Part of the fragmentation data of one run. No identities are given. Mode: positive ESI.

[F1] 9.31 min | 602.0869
* 81.0315 -> 877,
* 87.0448 -> 436,
* 117.0905 -> 999,
* 244.1622 -> 409,
* 247.8266 -> 404,
* 267.1329 -> 359,
* 267.1765 -> 490,
* 273.1881 -> 345,
* 301.6967 -> 327,
* 305.8715 -> 445,
* 319.1854 -> 708,
* 331.2232 -> 450,
* 389.2486 -> 363,
* 599.4208 -> 318

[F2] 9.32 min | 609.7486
* 81.0310 -> 38,
* 117.0897 -> 101,
* 175.1320 -> 68,
* 215.1448 -> 44,
* 228.1427 -> 43,
* 233.1782 -> 47,
* 244.1637 -> 66,
* 247.8283 -> 44,
* 302.2061 -> 36,
* 313.1996 -> 39,
* 563.3715 -> 35,
* 603.4059 -> 36,
* 608.0945 -> 41,
* 609.7481 -> 999

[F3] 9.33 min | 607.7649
* 117.0914 -> 874,
* 186.1248 -> 678,
* 215.1426 -> 553,
* 233.1719 -> 452,
* 244.1683 -> 553,
* 247.8289 -> 494,
* 267.1797 -> 416,
* 305.8742 -> 404,
* 325.2188 -> 547,
* 447.2884 -> 600,
* 467.3065 -> 422,
* 604.4211 -> 416,
* 605.4103 -> 535,
* 605.4633 -> 999

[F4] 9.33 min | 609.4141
* 117.0909 -> 69,
* 175.1315 -> 82,
* 186.1262 -> 96,
* 215.1441 -> 37,
* 247.8331 -> 57,
* 248.1674 -> 42,
* 267.1726 -> 47,
* 302.2056 -> 32,
* 305.8715 -> 28,
* 447.2942 -> 28,
* 448.2885 -> 32,
* 505.3356 -> 48,
* 606.4734 -> 31,
* 609.4131 -> 999

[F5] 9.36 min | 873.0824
* 87.0437 -> 160,
* 175.1308 -> 50,
* 203.1242 -> 34,
* 229.1449 -> 26,
* 258.1650 -> 25,
* 591.3674 -> 25,
* 849.5685 -> 84,
* 850.0709 -> 72,
* 850.5825 -> 30,
* 851.0861 -> 23,
* 870.0993 -> 255,
* 870.6024 -> 269,
* 871.1074 -> 206,
* 873.0814 -> 999

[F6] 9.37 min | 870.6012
* 87.0442 -> 569,
* 115.0742 -> 122,
* 117.0896 -> 108,
* 157.1190 -> 86,
* 203.1255 -> 87,
* 313.1984 -> 83,
* 820.5440 -> 113,
* 849.5770 -> 208,
* 850.0750 -> 291,
* 850.5724 -> 232,
* 867.6187 -> 304,
* 868.1255 -> 179,
* 868.6303 -> 202,
* 870.6055 -> 999

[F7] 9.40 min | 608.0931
* 81.0301 -> 565,
* 117.0921 -> 999,
* 175.1335 -> 573,
* 233.1733 -> 843,
* 247.8318 -> 909,
* 267.1791 -> 958,
* 306.2078 -> 745,
* 365.1346 -> 590,
* 389.2460 -> 581,
* 447.2870 -> 925,
* 505.3365 -> 843,
* 563.3821 -> 917,
* 605.3829 -> 573,
* 605.4681 -> 753

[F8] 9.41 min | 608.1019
* 99.0813 -> 918,
* 117.0919 -> 715,
* 175.1331 -> 577,
* 186.1210 -> 820,
* 215.1473 -> 674,
* 247.8201 -> 804,
* 273.1838 -> 641,
* 344.8996 -> 641,
* 363.9162 -> 593,
* 380.2475 -> 796,
* 389.2552 -> 999,
* 505.3407 -> 739,
* 563.3739 -> 625,
* 605.3781 -> 601

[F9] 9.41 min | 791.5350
* 99.0800 -> 230,
* 117.0939 -> 143,
* 158.1268 -> 94,
* 227.0580 -> 85,
* 227.2008 -> 121,
* 365.1294 -> 100,
* 445.2313 -> 112,
* 623.4547 -> 87,
* 768.5112 -> 126,
* 787.5577 -> 85,
* 788.5684 -> 126,
* 789.0709 -> 277,
* 789.5521 -> 199,
* 791.5275 -> 999

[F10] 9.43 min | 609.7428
* 87.0432 -> 36,
* 99.0810 -> 31,
* 117.0885 -> 28,
* 186.1216 -> 55,
* 248.1613 -> 32,
* 267.1753 -> 87,
* 286.8368 -> 34,
* 305.8726 -> 36,
* 389.2480 -> 43,
* 447.3003 -> 41,
* 505.3314 -> 44,
* 563.3771 -> 53,
* 564.3762 -> 49,
* 609.7491 -> 999

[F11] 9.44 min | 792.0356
* 87.0419 -> 100,
* 99.0797 -> 206,
* 100.0841 -> 65,
* 157.1269 -> 136,
* 206.1380 -> 105,
* 747.4890 -> 121,
* 768.5416 -> 78,
* 769.0289 -> 123,
* 788.5345 -> 106,
* 789.0542 -> 258,
* 789.5591 -> 321,
* 790.0526 -> 161,
* 790.1025 -> 67,
* 792.0364 -> 999

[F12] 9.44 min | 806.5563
* 81.0293 -> 72,
* 87.0419 -> 47,
* 99.0788 -> 110,
* 101.0980 -> 71,
* 157.0989 -> 60,
* 157.1203 -> 97,
* 215.1508 -> 54,
* 273.1857 -> 45,
* 802.5739 -> 70,
* 802.6152 -> 69,
* 803.2155 -> 71,
* 804.0781 -> 190,
* 804.5931 -> 166,
* 806.5575 -> 999

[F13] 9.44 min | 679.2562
* 75.0436 -> 34,
* 117.0910 -> 41,
* 157.1201 -> 26,
* 305.2519 -> 67,
* 337.1034 -> 570,
* 338.1087 -> 150,
* 357.2737 -> 40,
* 365.1352 -> 999,
* 366.1400 -> 268,
* 675.9557 -> 44,
* 676.4408 -> 40,
* 676.5220 -> 33,
* 677.4089 -> 184,
* 677.5195 -> 84

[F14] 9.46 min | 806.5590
* 87.0442 -> 47,
* 117.0919 -> 67,
* 157.1243 -> 56,
* 175.1326 -> 39,
* 215.1601 -> 49,
* 215.1898 -> 44,
* 330.2201 -> 35,
* 637.4865 -> 40,
* 802.5610 -> 37,
* 802.6070 -> 36,
* 803.6027 -> 50,
* 804.0723 -> 126,
* 804.6091 -> 135,
* 806.5610 -> 999

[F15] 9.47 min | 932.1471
* 87.0471 -> 41,
* 117.0892 -> 46,
* 175.1324 -> 42,
* 233.1701 -> 29,
* 447.2983 -> 34,
* 621.4195 -> 37,
* 679.4644 -> 31,
* 737.5025 -> 34,
* 880.6038 -> 39,
* 929.1672 -> 166,
* 929.6683 -> 161,
* 930.1565 -> 83,
* 930.6404 -> 154,
* 932.1458 -> 999

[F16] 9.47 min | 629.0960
* 81.0303 -> 57,
* 117.0913 -> 132,
* 190.9008 -> 81,
* 215.1371 -> 109,
* 233.1763 -> 78,
* 267.1781 -> 95,
* 325.2076 -> 56,
* 467.3112 -> 65,
* 505.3325 -> 73,
* 622.4296 -> 77,
* 625.9081 -> 63,
* 627.4730 -> 137,
* 627.4987 -> 134,
* 629.0995 -> 999

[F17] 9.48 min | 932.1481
* 117.0886 -> 25,
* 505.3274 -> 28,
* 545.3726 -> 24,
* 563.3937 -> 26,
* 621.4272 -> 37,
* 679.4526 -> 29,
* 737.5024 -> 29,
* 928.1531 -> 27,
* 928.9489 -> 25,
* 929.1719 -> 260,
* 929.6771 -> 135,
* 930.1772 -> 105,
* 930.6453 -> 236,
* 932.1476 -> 999

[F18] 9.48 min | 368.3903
* 106.0895 -> 27,
* 113.1237 -> 25,
* 121.1035 -> 25,
* 123.0802 -> 29,
* 135.0196 -> 29,
* 144.1419 -> 29,
* 153.0943 -> 26,
* 244.0755 -> 27,
* 288.9745 -> 26,
* 311.2004 -> 30,
* 366.1385 -> 694,
* 366.3054 -> 34,
* 366.6688 -> 29,
* 368.3891 -> 999

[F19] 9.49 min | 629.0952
* 117.0880 -> 135,
* 175.1322 -> 72,
* 176.1328 -> 37,
* 233.1737 -> 43,
* 244.1588 -> 44,
* 267.1796 -> 47,
* 307.2642 -> 34,
* 345.1823 -> 47,
* 409.2727 -> 38,
* 466.3114 -> 37,
* 625.4974 -> 55,
* 627.4212 -> 62,
* 627.5182 -> 41,
* 629.0963 -> 999

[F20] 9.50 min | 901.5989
* 87.0437 -> 153,
* 175.1363 -> 32,
* 203.1235 -> 37,
* 287.1781 -> 25,
* 447.2910 -> 30,
* 679.4592 -> 26,
* 878.5862 -> 85,
* 879.0942 -> 86,
* 879.5875 -> 51,
* 897.6422 -> 58,
* 898.6562 -> 27,
* 899.1195 -> 291,
* 899.6221 -> 366,
* 901.6002 -> 999

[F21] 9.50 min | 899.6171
* 81.0318 -> 65,
* 87.0440 -> 532,
* 117.0931 -> 111,
* 203.1284 -> 59,
* 814.5494 -> 60,
* 850.0771 -> 57,
* 855.5940 -> 66,
* 878.5968 -> 378,
* 879.0949 -> 252,
* 879.5966 -> 167,
* 896.6445 -> 220,
* 897.1508 -> 145,
* 897.6364 -> 126,
* 899.6202 -> 999

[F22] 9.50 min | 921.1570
* 87.0423 -> 235,
* 117.0909 -> 799,
* 175.1336 -> 432,
* 186.1257 -> 303,
* 233.1752 -> 268,
* 244.1696 -> 304,
* 273.1826 -> 316,
* 302.2078 -> 292,
* 321.9290 -> 273,
* 331.2296 -> 287,
* 505.3437 -> 235,
* 565.9662 -> 396,
* 677.9733 -> 598,
* 789.9931 -> 999

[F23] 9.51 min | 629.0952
* 99.0808 -> 34,
* 115.0756 -> 41,
* 117.0889 -> 53,
* 186.1226 -> 46,
* 215.1448 -> 64,
* 233.1698 -> 33,
* 267.1766 -> 39,
* 389.2507 -> 44,
* 438.2883 -> 52,
* 447.2882 -> 39,
* 625.4883 -> 34,
* 626.5047 -> 37,
* 627.4880 -> 33,
* 629.0951 -> 999

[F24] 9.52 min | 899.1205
* 87.0437 -> 591,
* 200.1234 -> 111,
* 255.1696 -> 101,
* 587.5391 -> 100,
* 814.5463 -> 101,
* 841.5818 -> 123,
* 849.5750 -> 108,
* 878.5960 -> 363,
* 879.0931 -> 455,
* 879.5830 -> 241,
* 896.6571 -> 256,
* 897.1501 -> 243,
* 897.5665 -> 133,
* 899.1238 -> 999

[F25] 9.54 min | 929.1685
* 99.0797 -> 107,
* 117.0907 -> 132,
* 175.1310 -> 177,
* 313.1960 -> 108,
* 447.2894 -> 144,
* 563.3768 -> 278,
* 564.3890 -> 146,
* 621.4181 -> 283,
* 679.4606 -> 212,
* 737.5092 -> 150,
* 795.5471 -> 170,
* 853.5805 -> 151,
* 927.2023 -> 133,
* 929.1696 -> 999

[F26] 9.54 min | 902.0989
* 81.0296 -> 38,
* 87.0439 -> 110,
* 117.0895 -> 27,
* 707.4641 -> 28,
* 850.0789 -> 25,
* 878.5981 -> 97,
* 879.0997 -> 123,
* 879.6031 -> 56,
* 880.1082 -> 28,
* 899.1211 -> 206,
* 899.2809 -> 32,
* 899.6230 -> 290,
* 900.1266 -> 256,
* 902.1021 -> 999

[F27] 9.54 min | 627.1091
* 81.0315 -> 475,
* 117.0905 -> 999,
* 175.1342 -> 361,
* 186.1242 -> 576,
* 247.8310 -> 404,
* 248.1632 -> 401,
* 267.1808 -> 498,
* 317.1701 -> 409,
* 438.2863 -> 590,
* 505.3421 -> 389,
* 563.3756 -> 355,
* 621.4200 -> 690,
* 625.5020 -> 796,
* 627.1147 -> 329

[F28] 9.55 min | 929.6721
* 117.0888 -> 149,
* 175.1344 -> 194,
* 447.2959 -> 233,
* 505.3324 -> 185,
* 563.3785 -> 219,
* 619.4036 -> 125,
* 621.4216 -> 261,
* 622.4194 -> 128,
* 679.4651 -> 251,
* 737.5051 -> 227,
* 795.5475 -> 230,
* 853.5911 -> 166,
* 927.1840 -> 120,
* 929.6699 -> 999

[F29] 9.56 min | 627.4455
* 117.0909 -> 765,
* 175.1312 -> 513,
* 186.1235 -> 393,
* 215.1409 -> 633,
* 233.1745 -> 571,
* 248.1645 -> 472,
* 267.1756 -> 571,
* 305.8749 -> 378,
* 306.2094 -> 369,
* 317.1732 -> 694,
* 438.2890 -> 396,
* 447.2942 -> 454,
* 563.3771 -> 609,
* 625.4957 -> 999

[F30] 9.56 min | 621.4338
* 99.0825 -> 289,
* 117.0892 -> 437,
* 175.1323 -> 398,
* 186.1249 -> 322,
* 215.1442 -> 204,
* 244.1662 -> 244,
* 247.8310 -> 227,
* 248.1666 -> 238,
* 273.1865 -> 224,
* 380.2428 -> 198,
* 389.2519 -> 392,
* 447.2949 -> 219,
* 505.3317 -> 259,
* 619.3646 -> 999

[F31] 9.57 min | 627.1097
* 99.0786 -> 450,
* 117.0898 -> 473,
* 244.1667 -> 466,
* 247.8301 -> 500,
* 273.1870 -> 999,
* 317.1719 -> 972,
* 325.2170 -> 496,
* 447.2956 -> 546,
* 467.3103 -> 506,
* 505.3313 -> 523,
* 563.3755 -> 483,
* 621.4189 -> 916,
* 625.4912 -> 500,
* 627.1025 -> 436

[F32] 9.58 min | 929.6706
* 175.1314 -> 62,
* 389.2515 -> 84,
* 447.2907 -> 73,
* 505.3363 -> 88,
* 563.3764 -> 91,
* 621.4145 -> 106,
* 679.4581 -> 150,
* 737.5006 -> 87,
* 795.5425 -> 115,
* 853.5917 -> 89,
* 926.6876 -> 97,
* 927.1891 -> 73,
* 927.6861 -> 69,
* 929.6703 -> 999

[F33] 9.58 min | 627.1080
* 117.0896 -> 570,
* 175.1346 -> 350,
* 233.1728 -> 254,
* 247.8259 -> 305,
* 267.1800 -> 289,
* 273.1864 -> 281,
* 305.8744 -> 360,
* 317.1712 -> 828,
* 438.2871 -> 265,
* 447.2989 -> 267,
* 467.3089 -> 340,
* 505.3420 -> 300,
* 621.4198 -> 289,
* 625.4985 -> 999

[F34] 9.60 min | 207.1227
* 83.0612 -> 22,
* 124.0863 -> 63,
* 125.0684 -> 14,
* 128.1413 -> 9,
* 139.9807 -> 8,
* 148.0857 -> 120,
* 149.0735 -> 23,
* 149.0939 -> 16,
* 150.0640 -> 12,
* 159.8811 -> 13,
* 165.1135 -> 587,
* 166.0992 -> 141,
* 191.1051 -> 12,
* 207.1239 -> 999

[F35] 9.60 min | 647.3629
* 175.1337 -> 49,
* 237.1132 -> 38,
* 337.0249 -> 42,
* 337.1042 -> 999,
* 338.1021 -> 64,
* 359.2215 -> 37,
* 361.2323 -> 46,
* 363.2143 -> 51,
* 365.1371 -> 41,
* 438.7992 -> 46,
* 505.3356 -> 37,
* 644.4877 -> 56,
* 645.4845 -> 118,
* 647.3677 -> 358

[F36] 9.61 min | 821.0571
* 99.0788 -> 55,
* 117.0927 -> 117,
* 157.1200 -> 129,
* 175.1313 -> 55,
* 215.1641 -> 61,
* 337.1116 -> 43,
* 651.4966 -> 62,
* 797.5539 -> 85,
* 798.0349 -> 53,
* 798.5649 -> 50,
* 818.0825 -> 206,
* 818.5770 -> 316,
* 819.0883 -> 108,
* 821.0563 -> 999

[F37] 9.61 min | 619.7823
* 81.0310 -> 872,
* 87.0432 -> 533,
* 117.0911 -> 958,
* 186.1245 -> 954,
* 244.1686 -> 795,
* 247.8290 -> 999,
* 248.1621 -> 845,
* 302.2037 -> 551,
* 380.2406 -> 782,
* 389.2488 -> 551,
* 438.2794 -> 967,
* 447.2921 -> 958,
* 467.3136 -> 547,
* 505.3418 -> 768

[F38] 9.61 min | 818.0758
* 87.0451 -> 99,
* 115.0735 -> 90,
* 117.0897 -> 166,
* 157.1173 -> 168,
* 233.1820 -> 123,
* 264.1838 -> 105,
* 797.5403 -> 242,
* 798.0416 -> 103,
* 814.5404 -> 567,
* 814.7532 -> 92,
* 815.0438 -> 999,
* 815.5675 -> 721,
* 816.0650 -> 612,
* 816.5604 -> 508

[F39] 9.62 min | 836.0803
* 87.0456 -> 126,
* 101.0958 -> 70,
* 115.0721 -> 66,
* 337.1124 -> 71,
* 365.1326 -> 81,
* 409.2652 -> 67,
* 641.9385 -> 81,
* 757.5293 -> 71,
* 777.5480 -> 69,
* 833.0992 -> 148,
* 833.6003 -> 176,
* 834.0936 -> 67,
* 834.5647 -> 136,
* 836.0738 -> 999

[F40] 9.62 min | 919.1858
* 115.0744 -> 650,
* 117.0910 -> 999,
* 157.1227 -> 647,
* 175.1320 -> 765,
* 215.1444 -> 647,
* 233.1755 -> 683,
* 244.1643 -> 659,
* 273.1866 -> 862,
* 505.3388 -> 591,
* 563.3770 -> 770,
* 621.4140 -> 710,
* 679.4625 -> 776,
* 789.9926 -> 591,
* 916.6194 -> 618

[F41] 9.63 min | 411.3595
* 95.0829 -> 87,
* 107.0872 -> 82,
* 109.0782 -> 47,
* 135.1207 -> 60,
* 159.1142 -> 61,
* 161.0948 -> 53,
* 163.1126 -> 68,
* 233.9331 -> 87,
* 243.0591 -> 58,
* 246.9458 -> 51,
* 279.9018 -> 47,
* 409.1932 -> 48,
* 409.3153 -> 47,
* 411.3613 -> 999

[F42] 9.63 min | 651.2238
* 117.0896 -> 18,
* 337.1048 -> 999,
* 338.0634 -> 15,
* 338.1054 -> 173,
* 339.1047 -> 19,
* 628.7632 -> 17,
* 647.3572 -> 18,
* 647.4320 -> 49,
* 648.1055 -> 127,
* 648.4393 -> 111,
* 648.7784 -> 48,
* 649.1224 -> 32,
* 649.4337 -> 72,
* 649.5272 -> 23

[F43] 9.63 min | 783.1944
* 87.0430 -> 304,
* 99.0792 -> 96,
* 258.1633 -> 98,
* 337.1110 -> 133,
* 353.2278 -> 84,
* 445.2302 -> 93,
* 779.5132 -> 204,
* 779.8762 -> 157,
* 780.2253 -> 86,
* 780.5585 -> 124,
* 781.2194 -> 136,
* 781.5398 -> 491,
* 781.6051 -> 115,
* 783.1876 -> 999

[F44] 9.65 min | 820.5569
* 99.0823 -> 94,
* 115.0765 -> 51,
* 157.1206 -> 133,
* 337.0961 -> 52,
* 651.4953 -> 241,
* 652.5006 -> 110,
* 797.5434 -> 130,
* 816.0609 -> 81,
* 816.5612 -> 71,
* 817.0639 -> 69,
* 817.5717 -> 89,
* 818.0744 -> 124,
* 818.5711 -> 238,
* 820.5510 -> 999

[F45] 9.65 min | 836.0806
* 81.0303 -> 77,
* 99.0787 -> 82,
* 101.0704 -> 49,
* 157.1206 -> 155,
* 175.1325 -> 55,
* 206.1379 -> 113,
* 273.1902 -> 58,
* 337.1015 -> 77,
* 737.4938 -> 75,
* 783.5247 -> 93,
* 833.0987 -> 99,
* 833.5059 -> 64,
* 833.6017 -> 110,
* 836.0790 -> 999

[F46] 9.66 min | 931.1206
* 87.0433 -> 112,
* 101.0986 -> 56,
* 117.0892 -> 71,
* 233.1744 -> 58,
* 563.3860 -> 61,
* 621.4165 -> 60,
* 679.4577 -> 52,
* 737.4975 -> 72,
* 795.5389 -> 57,
* 908.1238 -> 86,
* 928.1475 -> 329,
* 928.6433 -> 408,
* 929.1600 -> 506,
* 931.1194 -> 999

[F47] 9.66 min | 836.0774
* 87.0467 -> 70,
* 101.0953 -> 81,
* 157.1203 -> 149,
* 175.1335 -> 124,
* 267.1818 -> 58,
* 447.2933 -> 72,
* 783.5258 -> 66,
* 783.8691 -> 79,
* 795.5540 -> 64,
* 832.5828 -> 65,
* 833.1010 -> 171,
* 833.6046 -> 169,
* 834.1061 -> 88,
* 836.0767 -> 999

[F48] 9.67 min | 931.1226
* 87.0443 -> 110,
* 175.1320 -> 31,
* 563.3786 -> 39,
* 621.4246 -> 32,
* 679.4645 -> 40,
* 737.5043 -> 29,
* 795.5558 -> 36,
* 907.6223 -> 71,
* 908.1179 -> 67,
* 908.6236 -> 47,
* 928.1449 -> 242,
* 928.6420 -> 296,
* 929.1567 -> 373,
* 931.1220 -> 999

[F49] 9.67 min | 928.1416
* 81.0304 -> 107,
* 87.0436 -> 535,
* 203.1251 -> 107,
* 447.2894 -> 148,
* 621.4195 -> 175,
* 679.4613 -> 107,
* 737.4982 -> 143,
* 795.5472 -> 113,
* 907.6214 -> 417,
* 908.1213 -> 403,
* 908.6102 -> 210,
* 925.6463 -> 150,
* 926.1715 -> 108,
* 928.1420 -> 999

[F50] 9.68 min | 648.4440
* 99.0785 -> 31,
* 175.1317 -> 53,
* 186.1273 -> 31,
* 197.1182 -> 25,
* 215.1359 -> 28,
* 233.1759 -> 36,
* 337.1039 -> 999,
* 338.1069 -> 77,
* 339.1027 -> 26,
* 389.2438 -> 27,
* 645.4547 -> 38,
* 645.5121 -> 46,
* 646.4604 -> 58,
* 648.4424 -> 571

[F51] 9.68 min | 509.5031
* 142.9368 -> 277,
* 226.2179 -> 114,
* 253.2646 -> 151,
* 254.2459 -> 626,
* 255.2502 -> 378,
* 271.2726 -> 212,
* 281.2941 -> 157,
* 282.2416 -> 105,
* 282.2764 -> 868,
* 283.2791 -> 203,
* 299.3075 -> 198,
* 310.3146 -> 135,
* 507.3376 -> 79,
* 509.5069 -> 999

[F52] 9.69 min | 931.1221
* 87.0428 -> 61,
* 101.0963 -> 25,
* 203.1273 -> 34,
* 291.2230 -> 18,
* 389.2498 -> 16,
* 823.5510 -> 16,
* 879.0944 -> 15,
* 907.6142 -> 49,
* 908.1232 -> 60,
* 928.1426 -> 270,
* 928.6458 -> 312,
* 929.0648 -> 19,
* 929.1593 -> 275,
* 931.1233 -> 999

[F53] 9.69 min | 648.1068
* 81.0344 -> 38,
* 117.0907 -> 99,
* 157.1042 -> 44,
* 215.1425 -> 42,
* 267.1716 -> 53,
* 337.1048 -> 695,
* 338.1063 -> 113,
* 389.2531 -> 48,
* 409.2638 -> 42,
* 467.3054 -> 43,
* 645.5128 -> 54,
* 646.4254 -> 69,
* 646.4815 -> 36,
* 648.1078 -> 999

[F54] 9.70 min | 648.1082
* 117.0896 -> 34,
* 175.1354 -> 39,
* 186.1229 -> 76,
* 233.1746 -> 38,
* 247.8320 -> 46,
* 305.8738 -> 31,
* 337.1036 -> 945,
* 338.1057 -> 157,
* 447.2947 -> 32,
* 608.4190 -> 48,
* 641.1159 -> 32,
* 645.5211 -> 35,
* 646.4369 -> 85,
* 648.1079 -> 999

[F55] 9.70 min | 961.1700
* 87.0431 -> 30,
* 117.0895 -> 29,
* 621.4226 -> 32,
* 737.4989 -> 45,
* 795.5461 -> 25,
* 853.5820 -> 27,
* 957.1993 -> 40,
* 957.6632 -> 66,
* 957.9941 -> 36,
* 958.1844 -> 124,
* 958.6896 -> 156,
* 959.1906 -> 117,
* 959.6660 -> 186,
* 961.1685 -> 999

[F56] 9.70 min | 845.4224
* 677.5117 -> 999,
* 678.5135 -> 512,
* 679.5205 -> 181,
* 680.5355 -> 41,
* 807.9979 -> 67,
* 841.2286 -> 57,
* 841.5792 -> 268,
* 841.9112 -> 357,
* 842.2531 -> 277,
* 842.5853 -> 171,
* 842.9155 -> 86,
* 843.5569 -> 291,
* 843.7980 -> 43,
* 845.4288 -> 92

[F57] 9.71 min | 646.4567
* 81.0314 -> 155,
* 117.0911 -> 418,
* 175.1336 -> 181,
* 215.1555 -> 165,
* 247.8335 -> 228,
* 267.1778 -> 175,
* 272.1782 -> 124,
* 305.8672 -> 147,
* 331.2253 -> 133,
* 337.1062 -> 999,
* 608.4222 -> 188,
* 640.7853 -> 131,
* 643.4929 -> 126,
* 644.4645 -> 122

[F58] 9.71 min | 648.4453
* 117.0910 -> 81,
* 175.1323 -> 35,
* 186.1213 -> 40,
* 233.1783 -> 31,
* 247.8292 -> 36,
* 267.1759 -> 33,
* 273.1868 -> 31,
* 337.1031 -> 482,
* 338.1090 -> 47,
* 505.3313 -> 30,
* 608.4142 -> 32,
* 621.4117 -> 35,
* 646.4539 -> 47,
* 648.4428 -> 999

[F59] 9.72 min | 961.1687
* 87.0438 -> 26,
* 117.0895 -> 35,
* 505.3392 -> 17,
* 680.4591 -> 19,
* 737.5076 -> 33,
* 795.5398 -> 23,
* 796.5468 -> 19,
* 957.1676 -> 29,
* 957.6840 -> 52,
* 958.1896 -> 157,
* 958.6951 -> 148,
* 959.1878 -> 113,
* 959.6639 -> 215,
* 961.1675 -> 999

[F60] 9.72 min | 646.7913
* 117.0891 -> 349,
* 157.1195 -> 154,
* 175.1324 -> 147,
* 186.1243 -> 272,
* 247.8283 -> 233,
* 267.1765 -> 294,
* 302.2007 -> 137,
* 313.1978 -> 198,
* 331.2094 -> 148,
* 337.1042 -> 999,
* 338.1125 -> 173,
* 409.2706 -> 225,
* 447.2890 -> 160,
* 608.4222 -> 156

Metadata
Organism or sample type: Homo sapiens
Mass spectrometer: maXis
Study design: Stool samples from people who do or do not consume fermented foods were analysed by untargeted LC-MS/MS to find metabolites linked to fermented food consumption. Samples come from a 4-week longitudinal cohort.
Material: feces
Title: Danone fermentation study
Repository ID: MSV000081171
